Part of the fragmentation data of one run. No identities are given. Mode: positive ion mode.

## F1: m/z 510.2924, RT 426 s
mz <- c(56.9198, 95.1306, 97.0702, 104.1067, 105.1120, 112.1496, 127.1150, 135.0853, 174.8057, 175.1056, 175.1424, 179.0722, 184.0730, 193.0139, 197.0789, 200.0414, 236.1402, 240.2342, 290.9148, 299.9068, 310.1624, 316.8981, 350.8720, 383.2554, 394.2056, 401.0178, 430.8785, 473.2788)
abundance <- c(24, 26, 22, 100, 30, 25, 31, 38, 23, 23, 26, 25, 56, 24, 27, 28, 22, 24, 24, 23, 34, 24, 25, 26, 26, 25, 24, 25)

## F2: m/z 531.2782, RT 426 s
mz <- c(104.1114, 115.0404, 179.1095, 200.9255, 205.0786, 228.2620, 249.1810, 251.1207, 253.1447, 256.2643, 263.1187, 282.9019, 311.0596, 320.2202, 333.2131, 341.1733, 373.8347, 393.2231, 400.2058, 421.1512, 447.0430, 448.2842, 459.8350, 473.2943, 474.2674, 528.8127, 529.3799, 531.2758)
abundance <- c(49, 47, 56, 48, 47, 53, 59, 58, 49, 65, 52, 46, 46, 52, 48, 47, 67, 54, 48, 51, 55, 62, 52, 100, 65, 49, 52, 51)

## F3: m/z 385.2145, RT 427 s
mz <- c(120.0396, 132.0997, 136.0647, 148.1095, 160.9950, 166.1167, 169.1392, 180.9611, 185.0690, 192.9585, 194.9775, 199.0778, 214.9250, 223.1118, 227.9226, 228.0757, 264.2714, 266.8574, 288.1671, 295.2039, 308.3578, 323.1625, 324.3397, 341.1818, 342.1833, 359.1973, 374.0614, 374.9311)
abundance <- c(21, 21, 24, 22, 21, 27, 24, 18, 22, 19, 18, 19, 25, 21, 21, 20, 24, 21, 19, 20, 20, 18, 20, 100, 30, 39, 23, 21)

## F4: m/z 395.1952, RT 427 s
mz <- c(95.0898, 120.0875, 131.0892, 147.1103, 148.9879, 150.0358, 155.0162, 165.0420, 171.1156, 207.9681, 226.2086, 240.1355, 252.1490, 254.1517, 261.1628, 267.0848, 267.1888, 281.1452, 289.1503, 339.8999, 344.0405, 354.9175, 367.1887, 381.2919, 386.2783, 393.0298, 393.2230, 393.3689)
abundance <- c(47, 43, 60, 41, 52, 50, 49, 65, 41, 42, 49, 45, 52, 64, 50, 46, 45, 47, 42, 50, 41, 41, 89, 52, 100, 42, 63, 42)

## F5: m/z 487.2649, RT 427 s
mz <- c(98.9878, 100.9581, 123.0386, 151.8216, 155.0533, 156.0702, 162.1678, 166.0705, 184.0748, 231.1794, 255.0910, 263.1606, 297.1683, 312.1828, 322.2230, 323.1804, 351.2072, 365.1273, 375.1853, 377.2488, 411.8536, 418.0269, 419.1697, 419.2063, 440.1491, 446.8705, 451.2572, 485.3531)
abundance <- c(68, 68, 51, 57, 62, 62, 55, 74, 54, 57, 70, 83, 57, 58, 52, 72, 52, 52, 55, 64, 58, 72, 54, 54, 64, 52, 67, 100)

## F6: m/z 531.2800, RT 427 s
mz <- c(161.1186, 198.9740, 208.9356, 228.2315, 245.1441, 275.1393, 281.1185, 285.1874, 298.9398, 314.8658, 324.9129, 333.2094, 349.0231, 366.2073, 367.1897, 369.0363, 369.2961, 377.7549, 394.1700, 416.8405, 439.1234, 443.3590, 446.2654, 456.8505, 471.2950, 473.3093, 501.7446, 529.3231)
abundance <- c(33, 34, 36, 40, 42, 37, 44, 50, 37, 51, 34, 35, 43, 36, 34, 47, 34, 33, 37, 36, 33, 34, 36, 38, 76, 100, 49, 34)

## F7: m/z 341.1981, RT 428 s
mz <- c(95.0567, 123.0670, 130.9319, 153.0244, 154.0124, 199.0522, 199.0803, 199.2178, 202.0853, 206.8995, 207.9993, 225.0373, 235.1385, 240.2553, 243.0870, 250.0814, 254.9191, 255.0684, 256.0316, 256.8946, 289.1634, 291.9055, 292.0448, 304.7260, 324.7153, 329.8886, 339.1482)
abundance <- c(92, 65, 45, 74, 89, 32, 18, 12, 56, 70, 100, 65, 48, 53, 48, 83, 58, 11, 30, 26, 74, 11, 41, 21, 39, 83, 50)

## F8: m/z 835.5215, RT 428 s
mz <- c(79.9675, 90.9056, 91.1219, 96.0870, 134.9580, 141.9773, 158.9675, 166.1626, 170.8527, 184.0746, 185.0714, 204.0888, 293.0583, 355.2729, 357.1532, 383.1652, 397.9328, 504.2905, 558.1353, 629.9050, 651.9089, 659.3632, 701.0931, 729.0140, 774.4885, 777.0392, 789.8018, 835.5294)
abundance <- c(12, 10, 9, 13, 13, 10, 11, 12, 11, 100, 10, 10, 11, 10, 13, 13, 8, 9, 10, 10, 9, 10, 10, 10, 12, 9, 9, 12)

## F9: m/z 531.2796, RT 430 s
mz <- c(104.1071, 115.0764, 120.0852, 149.0944, 174.0884, 182.1317, 210.2452, 219.1792, 219.2079, 228.2269, 229.2300, 230.2608, 240.1536, 256.2630, 257.2664, 267.1978, 274.2951, 308.8848, 320.1946, 320.6788, 332.3528, 386.2358, 398.2621, 398.8020, 444.4141, 472.9924, 473.2963, 474.3000)
abundance <- c(45, 23, 22, 25, 22, 22, 23, 45, 22, 43, 26, 22, 28, 100, 30, 23, 22, 23, 21, 31, 30, 24, 21, 24, 28, 23, 60, 22)

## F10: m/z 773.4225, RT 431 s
mz <- c(65.9747, 164.0046, 184.0749, 201.0854, 222.1737, 276.1688, 377.2544, 388.2487, 389.2732, 403.1501, 419.2311, 421.1889, 421.2441, 443.4000, 452.3004, 453.1508, 462.3704, 493.2544, 495.2703, 593.4604, 609.3138, 647.4989, 652.4215, 658.9392, 714.4998, 715.5287, 716.5016, 770.5083)
abundance <- c(28, 37, 100, 25, 24, 23, 33, 25, 23, 23, 29, 25, 27, 23, 35, 28, 27, 27, 26, 25, 36, 30, 31, 25, 61, 32, 31, 34)

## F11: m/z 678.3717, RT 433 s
mz <- c(95.0781, 106.9815, 157.9313, 165.1184, 184.0732, 184.1015, 194.0925, 263.1119, 281.1716, 307.2236, 312.1403, 322.2405, 349.1676, 355.0482, 365.1459, 384.2443, 388.4265, 401.2163, 424.7372, 501.0406, 520.5085, 527.1168, 527.7745, 551.7221, 634.3099, 654.1553, 675.3550, 675.4326)
abundance <- c(16, 16, 23, 17, 100, 17, 20, 15, 18, 15, 16, 16, 16, 16, 22, 16, 15, 18, 15, 18, 16, 19, 20, 19, 19, 19, 17, 16)

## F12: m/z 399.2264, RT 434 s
mz <- c(101.9537, 109.1127, 110.9818, 118.9203, 136.1181, 136.9314, 139.0078, 151.1169, 153.0526, 162.9438, 163.0224, 166.9405, 170.0301, 183.1479, 184.0776, 201.0637, 215.0476, 231.0556, 288.2044, 294.9035, 307.1196, 312.2954, 317.1992, 318.1809, 330.2469, 366.4122, 367.4072, 380.4228)
abundance <- c(71, 69, 60, 80, 77, 66, 60, 65, 69, 66, 88, 71, 71, 65, 58, 80, 89, 75, 60, 72, 100, 63, 69, 98, 62, 85, 63, 66)

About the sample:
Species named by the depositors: Bryozoans and Tunicates
MS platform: maXis
Study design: Benthic interaction samples (mostly bryozoans and tunicates) were collected from ARMS plates in Moorea.
Preparation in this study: Extracted with ethyl acetate and methanol; UPLC-MS/MS on a Bruker maXis qTOF.
Setting: ARMS plates, Moorea, Pacific Ocean
Extract: ethyl acetate and methanol
Method: UPLC-MS/MS qTOF maXis
Project: Moorea Interactions 2014 UPLC-MS/MS qTOF Maxis
Tags: Test complete submission
